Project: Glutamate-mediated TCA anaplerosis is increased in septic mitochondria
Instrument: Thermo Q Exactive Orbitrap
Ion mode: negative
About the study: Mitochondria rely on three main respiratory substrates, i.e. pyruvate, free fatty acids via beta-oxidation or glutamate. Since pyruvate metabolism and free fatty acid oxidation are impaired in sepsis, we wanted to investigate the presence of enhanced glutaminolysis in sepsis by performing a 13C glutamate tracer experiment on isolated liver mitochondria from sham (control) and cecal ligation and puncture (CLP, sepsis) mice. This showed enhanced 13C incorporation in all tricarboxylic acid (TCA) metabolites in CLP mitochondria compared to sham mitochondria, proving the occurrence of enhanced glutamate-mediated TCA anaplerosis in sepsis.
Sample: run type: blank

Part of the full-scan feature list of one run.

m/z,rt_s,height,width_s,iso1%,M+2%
705.378,1302,4.1e5,10,53,9
505.202,1302,2.5e5,16,27,-
545.270,1302,1.5e5,10,-,-
158.520,1303,1.3e5,4,-,-
298.203,1305,1.3e5,16,-,-
219.059,1305,1.2e5,17,-,-
159.091,1305,1.1e5,14,-,-
285.133,1305,4.9e5,31,16,-
445.181,1306,1.4e5,16,26,-
261.135,1306,1.9e5,9,-,-
99.009,1308,2.1e5,3,-,-
327.180,1309,1.4e5,29,20,-
159.107,1309,5.5e5,12,-,-
119.035,1309,1.4e5,2,-,-
388.271,1311,1.4e5,21,-,-
119.035,1312,1.6e5,2,-,-
184.098,1313,6.8e5,9,-,-
119.035,1316,1.4e5,4,-,-
186.114,1316,8.2e5,18,10,-
256.120,1317,3.4e5,9,13,-
119.035,1317,1.7e5,4,-,-
115.077,1319,2.8e5,12,-,-
145.087,1320,2.6e6,119,-,-
159.106,1320,3.5e5,9,-,-
230.140,1323,2.0e5,13,-,-
183.005,1324,3.0e5,5,-,-
212.166,1324,1.2e5,28,-,-
119.035,1324,2.0e5,8,-,-
139.077,1326,6.5e5,19,-,-
197.119,1326,5.3e5,16,14,-
201.114,1326,2.5e5,10,11,-
146.091,1326,2.0e5,73,-,-
219.124,1327,1.1e5,9,-,-
358.316,1330,5.5e5,16,12,-
517.424,1330,5.6e5,17,32,-
357.313,1331,2.6e6,16,-,-
393.290,1331,2.4e5,14,-,-
141.014,1332,1.4e5,23,-,-
207.013,1333,4.3e5,9,-,-
214.145,1333,2.6e5,16,-,-
401.267,1333,1.2e5,13,-,-
94.030,1334,8.8e5,33,-,-
158.119,1336,9.2e5,64,-,-
159.106,1336,3.0e5,9,-,-
261.135,1336,1.6e5,20,-,-
119.035,1336,1.7e5,9,-,-
160.109,1336,1.1e5,65,-,-
159.100,1338,3.3e5,23,-,-
218.140,1339,8.8e5,180,-,-
287.243,1339,2.1e5,100,-,-
119.035,1339,1.7e5,4,-,-
223.029,1339,1.3e5,13,-,-
208.135,1341,3.3e5,16,-,-
144.103,1341,4.2e5,26,9,-
227.130,1341,2.2e5,23,-,-
297.219,1343,2.6e5,11,-,-
268.229,1343,1.8e5,12,20,-
253.106,1344,1.5e5,67,-,-
240.161,1344,3.6e5,11,-,-
119.035,1344,1.6e5,4,-,-
207.103,1344,1.3e5,10,-,-
256.156,1345,1.2e5,11,-,-
228.161,1346,8.0e5,15,14,-
242.177,1346,2.7e5,11,15,-
159.106,1346,2.6e5,5,-,-
225.114,1346,2.4e5,9,18,-
216.125,1347,4.5e5,8,-,-
337.089,1347,2.5e5,9,-,-
255.086,1347,1.2e6,8,12,-
355.175,1347,1.9e5,8,-,-
419.092,1347,1.2e5,7,-,-
244.156,1348,4.1e5,47,14,-
85.030,1348,3.6e5,11,-,-
270.135,1348,1.1e5,22,-,-
402.251,1349,1.4e5,9,32,-
213.016,1350,1.5e5,7,-,-
358.308,1351,1.3e5,12,-,-
280.160,1352,3.1e5,43,-,-
302.198,1353,1.1e5,15,-,-
266.135,1354,1.1e5,11,-,-
294.133,1355,3.7e5,9,15,-
114.093,1355,2.1e5,14,-,-
441.298,1355,1.3e5,8,-,-
128.108,1355,1.2e6,11,7,-
388.271,1356,6.6e5,13,24,-
274.167,1356,2.4e5,14,14,-
285.256,1356,1.4e5,26,-,-
401.340,1356,1.3e5,12,-,-
264.138,1357,3.6e5,11,16,-
151.040,1357,2.6e5,69,-,-
198.114,1358,4.7e5,11,13,-
159.106,1358,3.1e5,8,-,-
141.020,1358,1.5e5,13,-,-
258.135,1358,1.2e5,20,-,-
173.119,1359,2.2e5,8,-,-
89.025,1361,1.1e6,328,-,-
159.100,1361,3.1e5,11,-,-
99.009,1361,2.6e5,167,-,-
182.119,1361,1.3e5,12,-,-
182.010,1361,1.3e5,8,-,-
123.009,1361,1.2e5,172,-,-
113.097,1361,1.2e5,12,-,-
110.976,1363,2.5e6,26,-,-
127.015,1363,1.7e6,420,-,-
228.197,1363,2.5e5,121,-,-
143.072,1363,2.4e5,39,-,-
119.035,1363,2.1e5,18,-,-
254.141,1363,1.4e5,19,-,-
203.024,1363,1.1e5,104,-,-
280.160,1365,3.2e5,9,-,-
100.077,1367,1.6e5,17,-,-
119.035,1368,1.9e5,7,-,-
75.009,1368,7.1e5,324,-,-
159.100,1368,2.8e5,8,-,-
283.029,1368,1.6e5,113,-,-
272.151,1369,1.2e5,11,-,-
240.125,1371,1.1e6,8,11,-
256.156,1371,1.5e5,11,-,-
201.114,1373,6.3e5,9,13,-
268.193,1373,1.9e5,10,-,-
119.035,1373,1.8e5,6,-,-
284.224,1374,1.1e6,15,18,-
382.258,1374,1.8e5,14,27,-
223.096,1374,1.7e5,8,-,-
393.290,1375,4.7e5,13,-,-
174.114,1375,3.0e5,181,-,-
241.156,1375,2.6e5,18,-,-
185.082,1375,2.0e5,9,-,-
242.140,1376,5.1e5,9,15,-
196.062,1376,2.6e5,8,-,-
142.088,1376,1.8e5,23,-,-
461.361,1376,1.2e5,12,-,-
517.424,1376,9.8e5,13,28,6
314.234,1376,4.0e5,9,19,-
395.287,1376,1.6e5,13,-,-
401.340,1377,1.2e5,13,-,-
183.103,1378,1.7e5,20,-,-
119.035,1378,1.6e5,2,-,-
359.320,1378,1.4e5,13,-,-
154.088,1381,1.6e6,9,10,-
201.125,1381,1.3e6,12,11,-
390.287,1382,2.1e5,17,-,-
376.986,1383,9.6e5,8,12,-
146.988,1383,9.4e5,8,-,-
530.952,1383,1.1e5,5,-,-
448.949,1383,9.7e5,5,9,-
101.002,1383,3.3e5,7,-,-
395.072,1383,2.6e5,8,-,-
556.119,1384,3.1e5,5,-,-
477.186,1384,2.2e5,8,-,-
212.974,1385,2.5e5,8,-,-
458.990,1385,2.4e5,8,-,-
212.986,1385,1.8e5,9,-,-
280.967,1385,1.6e5,6,-,-
229.145,1386,2.5e5,19,-,-
290.198,1386,2.4e5,15,-,-
86.061,1388,2.7e5,16,-,-
296.185,1389,2.1e5,95,-,-
197.138,1390,3.2e5,13,-,-
226.182,1390,1.6e5,12,-,-
352.248,1392,3.5e5,17,-,-
274.203,1393,6.4e5,14,-,-
142.124,1393,5.4e5,19,9,-
191.156,1393,3.7e5,16,16,-
419.340,1393,1.7e5,9,30,-
214.052,1393,1.5e5,19,-,-
369.178,1393,1.4e5,120,-,-
245.143,1393,1.3e5,12,-,-
369.277,1395,5.0e5,15,32,-
261.135,1395,2.1e5,12,-,-
275.206,1396,1.2e5,13,-,-
182.083,1396,2.8e5,9,-,-
261.171,1396,2.6e5,13,-,-
141.014,1399,1.4e5,30,-,-
209.130,1400,2.1e6,10,14,-
185.130,1401,3.8e5,11,-,-
185.119,1402,6.3e5,13,10,-
345.277,1402,1.4e5,44,-,-
285.227,1402,1.1e5,13,-,-
284.224,1404,6.3e5,13,-,-
228.161,1404,2.7e6,8,12,-
231.115,1406,4.4e5,7,-,-
198.150,1406,1.2e5,13,-,-
285.256,1407,4.6e5,36,-,-
249.125,1407,3.1e5,6,14,-
427.356,1409,1.3e5,17,-,-
258.135,1409,5.4e5,8,17,-
444.354,1410,1.5e5,12,-,-
340.306,1411,2.3e6,15,9,-
401.331,1411,3.8e5,14,-,-
214.145,1411,2.4e5,13,-,-
210.078,1411,1.3e5,8,-,-
500.416,1411,7.9e5,15,19,-
485.397,1411,1.5e5,15,-,-
377.276,1412,8.5e5,14,22,-
443.350,1412,4.7e5,15,-,-
226.218,1413,1.8e5,15,-,-
499.413,1413,2.7e6,16,-,-
385.308,1413,7.0e5,15,26,-
254.141,1413,2.0e5,8,-,-
